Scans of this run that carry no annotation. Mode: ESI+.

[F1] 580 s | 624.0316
622.0289 100
540.0042 13
477.9881 5
558.0151 4

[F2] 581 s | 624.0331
622.0291 100
540.0043 12
477.9879 5
558.0158 4

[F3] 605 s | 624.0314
622.0289 100
540.0049 14
477.9884 6
558.0160 5

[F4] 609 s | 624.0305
622.0286 100
540.0054 13
477.9882 5
558.0157 5

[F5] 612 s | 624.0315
622.0291 100
540.0045 11
477.9877 5

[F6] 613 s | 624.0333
622.0294 100
540.0042 11
477.9886 5

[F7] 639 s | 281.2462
149.0222 100
150.0252 26
121.0282 18
107.0814 14
121.1018 13
231.9009 13
152.0370 11
95.9449 10
195.1143 10
225.1751 10
240.1049 10
213.1361 10
135.1146 10
159.1177 9
177.1691 9
167.1395 9
241.1533 8
95.0844 8

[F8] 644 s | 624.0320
622.0284 100
540.0036 12
477.9873 4

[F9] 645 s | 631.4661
327.2269 100
328.2305 35
335.2494 22
321.2326 14
329.2380 14
335.1220 14
351.2485 12
301.1410 12
337.2192 12
233.1304 11
250.1030 11
336.2563 11
307.1497 10
323.1980 10
155.1011 10
281.1780 10
545.2312 10
231.0924 9

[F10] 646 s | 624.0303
622.0284 100
540.0047 11
477.9879 4

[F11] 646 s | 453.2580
453.2569 100
413.2614 22
100.0791 19
173.1360 18
203.1301 15
178.0244 15
213.9451 15
279.1417 14
411.2021 14
135.1121 14
207.1443 14
271.2052 14
395.2964 14
451.3103 13
327.1766 13
286.1325 12
109.1009 12
136.1237 12

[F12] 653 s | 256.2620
256.2615 100
156.1788 10
189.0945 9
57.9847 9
135.1136 9
121.1055 9
97.0677 8
157.0580 8
200.2002 8
194.0771 8
122.0128 8
157.1004 8
178.1280 8
186.1784 8
142.1184 7
144.1414 7
159.1399 7
224.1024 7

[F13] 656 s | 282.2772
201.1242 100
145.1032 99
169.0969 98
114.0920 93
197.1322 81
109.1003 77
100.0732 74
135.1192 69
163.1093 69
267.2149 67
243.1718 65
99.0834 63
119.0850 63
157.1021 61
211.1091 61
155.0848 56
159.1130 50
133.1013 48

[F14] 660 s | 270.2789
270.2771 100
201.1621 99
188.1197 71
258.1964 68
145.1013 54
131.0838 37
119.0868 35
215.1427 34
171.1151 32
229.1897 31
200.1159 31
135.0817 30
163.1117 30
159.0798 29
163.1469 29
186.2192 27
175.1089 26
174.1008 26

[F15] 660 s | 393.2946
149.0233 100
150.0258 24
151.0264 11
134.0936 11
229.1559 10
391.2179 9
281.1679 9
379.2603 9
98.1045 8
393.2931 8
131.0877 7
137.0577 7
261.1880 7
240.0894 7
353.2174 6
275.2072 6
159.0798 6
87.0547 6

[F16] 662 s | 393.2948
149.0225 100
150.0259 14
393.2939 8
151.0288 6
322.2512 6
121.0324 5
167.0329 4

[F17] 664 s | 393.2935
149.0222 100
150.0249 14
229.1582 6
134.0985 5
98.9609 5
379.2661 5
391.3286 5

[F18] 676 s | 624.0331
622.0289 100
540.0051 16
477.9886 6

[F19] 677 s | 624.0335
622.0293 100
540.0055 11
477.9892 5
558.0156 4

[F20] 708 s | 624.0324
622.0291 100
540.0065 14
477.9881 6
558.0159 4

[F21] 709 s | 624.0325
622.0289 100
540.0053 13
477.9880 6
558.0142 5

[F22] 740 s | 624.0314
622.0287 100
540.0044 11
477.9869 5

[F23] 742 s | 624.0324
622.0292 100
540.0059 12
477.9878 5
558.0147 5

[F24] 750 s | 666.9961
622.0268 100
623.0289 17
602.0246 16
540.0042 15
318.1190 14
602.0635 13
143.1275 12
471.5748 12
211.1460 12
477.9893 12
344.9618 11
427.6936 11
443.8634 11
155.1211 11
622.1147 11
425.1159 11
374.9826 11
413.1348 11

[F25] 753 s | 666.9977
622.0275 100
623.0279 26
558.0157 11
211.1460 10
601.9946 10
129.1243 9
187.1290 9
129.1022 9
232.8911 9
540.0084 9
651.7076 8
518.8563 8
337.9279 8
602.0272 8
413.9751 8
230.1115 8
373.1717 8
212.1349 7

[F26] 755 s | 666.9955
622.0266 100
623.0306 19
602.0177 17
540.0089 17
558.0108 13
477.9956 13
622.0996 12
230.1085 11
476.0009 10
217.1174 9
443.1684 9
501.2281 9
393.9977 9
266.9310 9
631.0137 9
252.0559 9
244.1102 8
382.2306 8

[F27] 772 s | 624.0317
622.0286 100
540.0048 11
477.9874 5
558.0146 4

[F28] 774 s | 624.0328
622.0287 100
540.0046 11
477.9866 5
558.0146 4

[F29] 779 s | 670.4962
622.0264 100
623.0314 32
602.0239 32
539.9974 24
449.3408 19
340.8170 18
513.1489 16
622.6021 16
515.7159 16
334.8072 16
254.9707 16
329.0816 16
625.0258 16
338.9590 15
495.0215 15
432.0907 14
462.6645 14
602.0822 14

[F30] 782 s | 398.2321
115.9590 100
133.9693 65
316.9800 25
393.9703 21
331.9496 18
204.9734 15
157.9687 15
375.9609 15
210.9149 15
373.9618 14
167.9973 13
288.9281 13
229.9209 12
152.9451 12
395.9615 11
277.9676 11
248.9157 11
295.9779 10

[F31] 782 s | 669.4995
622.0248 100
623.0326 30
540.0004 17
621.7800 11
290.9409 9
420.2403 9
170.8734 8
639.5505 8
375.8567 8
594.0182 8
331.9908 8
338.9115 7
624.0313 7
250.9903 7
269.9336 7
318.1401 7
342.8972 7
539.1635 7

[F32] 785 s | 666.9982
622.0264 100
539.9987 18
623.0281 16
602.0125 12
267.9386 7
558.0184 7
228.9039 6
414.9476 6
430.1593 6
239.0249 6
248.9131 6
497.1245 6
621.7919 5
458.9906 5
354.9455 5
462.8441 5
351.9782 5
290.0059 5

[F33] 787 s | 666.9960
622.0275 100
540.0058 17
623.0320 14
359.2426 7
477.9917 7
602.0226 6
624.0237 6
486.7729 6
663.3799 6
558.0229 6
341.2319 5
395.9809 5
372.9337 5
396.0323 5
411.9810 5
416.9678 5
419.2345 5
357.2126 5

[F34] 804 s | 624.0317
622.0292 100
540.0051 11
477.9875 4

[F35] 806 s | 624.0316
622.0291 100
540.0044 12
477.9882 5
558.0135 4

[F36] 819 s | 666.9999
622.0280 100
406.6768 15
623.0250 14
331.9549 13
224.9248 12
602.1027 12
282.9277 11
157.1354 11
512.8613 11
257.0861 11
438.9149 11
169.1319 11
471.7174 11
211.1437 11
413.8514 11
451.0156 11
309.0485 11
158.9647 10

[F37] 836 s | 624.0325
622.0287 100
540.0042 13
477.9875 4
558.0154 4

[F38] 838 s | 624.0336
622.0289 100
540.0051 13
477.9880 5
558.0160 4

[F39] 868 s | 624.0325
622.0291 100
540.0049 13
477.9882 5
558.0141 5

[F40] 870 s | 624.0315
622.0284 100
540.0044 12
558.0139 5
477.9884 5

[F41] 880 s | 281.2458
149.0234 100
150.0251 28
181.0985 14
133.1021 14
123.1143 13
96.9562 10
169.1051 10
95.0852 9
93.0658 9
123.0426 9
176.1467 9
163.1361 9
177.1638 9
195.0838 9
235.1503 9
246.1393 9
119.0472 9
145.0674 9

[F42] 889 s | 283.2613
201.1263 100
109.0990 71
135.1155 52
95.0842 48
159.0805 47
173.0940 44
121.1012 42
171.1150 41
281.1815 41
213.1296 40
197.1303 36
107.0833 36
143.0844 33
133.1013 33
185.1331 32
229.1547 32
111.0833 29
91.0536 29

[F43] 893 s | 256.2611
256.2615 100
102.0897 15
167.0688 11
149.1366 11
158.1560 10
105.0728 10
133.0637 9
164.1487 8
143.0703 8
116.1115 8
136.1215 8
173.0891 7
187.1915 7
190.0278 7
155.1407 6
198.2223 6
121.0863 6
107.0819 6

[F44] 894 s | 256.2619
256.2600 100
120.0839 10
169.9884 8
254.1905 8
173.1335 8
158.1484 8
142.1232 8
166.0618 8
186.1866 7
240.1443 7
130.1208 7
95.0843 7
140.0455 7
162.1000 7
95.9449 7
210.0987 6
195.1142 6
187.1153 6

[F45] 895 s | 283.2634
197.1312 100
133.1018 94
201.1260 89
183.1164 88
107.0845 85
227.1799 80
157.1021 76
143.0862 68
119.0830 68
169.0993 62
159.1182 62
155.0867 60
184.1201 59
187.1127 59
211.1473 59
243.1689 58
241.1555 56
135.1162 56

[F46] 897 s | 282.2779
163.1102 100
199.1453 73
201.1271 72
135.1165 69
150.0240 64
227.1431 63
159.1136 62
137.0950 56
270.1949 55
181.0996 55
187.1108 55
197.0870 52
267.2038 50
197.1314 49
109.1038 48
196.1299 47
242.1636 47
185.0935 45

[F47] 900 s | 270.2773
258.1960 100
270.2767 100
159.1141 46
201.1622 45
189.1231 38
188.1214 38
173.1310 32
163.1101 31
215.1439 24
197.1293 24
97.0618 22
157.0973 21
173.0969 20
217.1555 20
161.1339 19
145.1018 18
147.0816 18
119.0845 18

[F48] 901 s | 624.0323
622.0288 100
540.0048 11
477.9863 5
558.0136 4

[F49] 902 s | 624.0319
622.0290 100
540.0045 11
477.9877 6
558.0151 4

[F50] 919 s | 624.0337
622.0289 100
540.0056 14
477.9885 5

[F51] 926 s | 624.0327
622.0295 100
540.0063 15
477.9884 7
558.0160 6
393.9698 4

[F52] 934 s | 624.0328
622.0289 100
540.0060 13
477.9871 5
558.0151 5
475.9938 4

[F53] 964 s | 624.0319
622.0285 100
540.0044 12
477.9881 5
558.0145 4

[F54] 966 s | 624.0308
622.0291 100
540.0055 12
477.9876 6
558.0164 4

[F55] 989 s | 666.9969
622.0247 100
540.0010 27
623.0280 25
306.9937 10
358.9491 9
373.0760 9
295.1776 9
556.3533 9
209.0889 8
235.1169 8
325.0737 8
450.9438 8
660.0670 8
365.1936 8
532.2308 8
187.0802 8
288.1068 8
275.9434 8

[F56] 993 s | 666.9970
622.0260 100
623.0233 18
540.0000 12
350.1722 12
247.9359 8
402.4389 7
278.1203 7
279.2120 7
538.2137 7
346.1407 7
404.8350 7
468.3303 7
217.1205 7
169.0156 7
644.9817 7
397.1568 6
404.4392 6
488.1776 6

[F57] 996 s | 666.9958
622.0269 100
623.0311 30
540.0013 25
293.9051 12
602.0217 12
217.1439 11
460.8367 11
147.0685 10
354.2308 10
185.1629 10
314.1290 10
319.0486 10
325.2098 10
410.8885 10
397.2399 9
187.1074 9
415.1949 9
334.2585 9

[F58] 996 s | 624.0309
622.0291 100
540.0048 12
477.9876 6

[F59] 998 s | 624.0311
622.0289 100
540.0044 11
477.9870 5
558.0139 4

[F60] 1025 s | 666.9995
622.0260 100
623.0254 18
540.0035 14
558.0143 11
602.0201 9
185.1927 5
212.1466 5
455.9799 5
351.9636 5
395.0402 5
362.7211 5
211.1519 5
268.9810 5
152.9477 4
395.9534 4
403.4283 4
434.1140 4
601.0056 4

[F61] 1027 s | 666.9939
622.0254 100
540.0046 13
477.9965 12
623.0329 9
541.0024 6
624.0533 6
520.0572 5
357.2134 5
268.9864 4
602.0248 4
623.0955 4

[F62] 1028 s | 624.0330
622.0287 100
540.0045 12
477.9879 4

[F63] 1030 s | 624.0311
622.0292 100
540.0045 12
477.9887 4

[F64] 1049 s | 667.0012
622.0266 100
558.0192 17
540.0043 13
623.0323 12
584.2729 11
520.0074 10
314.1819 10
235.0803 9
276.1415 9
600.9522 8
110.0729 8
602.0398 8
652.1547 8
154.0526 8
226.1547 8
386.2987 8
418.7303 8
480.8838 8

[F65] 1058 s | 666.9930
622.0280 100
623.0363 37
624.0312 16
602.0247 15
332.1687 13
509.5222 12
255.8351 12
366.2010 11
130.0589 11
436.1542 11
455.9922 11
171.9718 11
196.0821 11
238.9146 10
302.8978 10
517.1060 10
540.0129 10
569.4448 10

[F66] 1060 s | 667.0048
622.0252 100
80.9347 16
332.8936 13
623.0417 13
526.8928 13
267.1196 12
662.3109 12
587.2220 12
115.0858 11
415.9669 11
499.2235 11
507.2856 11
465.2682 11
352.0122 11
147.0565 11
248.1456 11
396.2186 11
132.0523 10

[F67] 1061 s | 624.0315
622.0287 100
540.0047 11
477.9876 5
558.0153 4

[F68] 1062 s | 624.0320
622.0292 100
540.0051 13
477.9876 5

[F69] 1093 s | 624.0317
622.0288 100
540.0047 13
477.9876 6
558.0155 4

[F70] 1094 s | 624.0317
622.0284 100
540.0051 12
477.9868 5
558.0146 4

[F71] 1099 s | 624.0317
622.0288 100
540.0046 12
477.9880 6
558.0151 4

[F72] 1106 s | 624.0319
622.0289 100
540.0045 14
477.9882 5

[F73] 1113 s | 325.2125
325.2132 100
109.1023 30
111.0847 23
285.2787 22
179.1248 19
323.2668 19
163.1473 18
323.1984 18
179.1434 16
187.1747 15
186.2359 15
107.0843 15
176.1074 14
239.1731 14
139.1112 14
114.0626 14
147.1146 14
226.2148 14

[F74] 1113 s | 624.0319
622.0289 100
540.0049 11
477.9880 5
558.0168 4

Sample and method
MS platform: maXis
Study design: Bacteria isolated from several cave sites were profiled by untargeted LC-MS/MS metabolomics. Samples were run on multi-well plates together with blank and wash runs.
Run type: blank
Dataset: Cave Bacteria Metabolic Profiling
Repository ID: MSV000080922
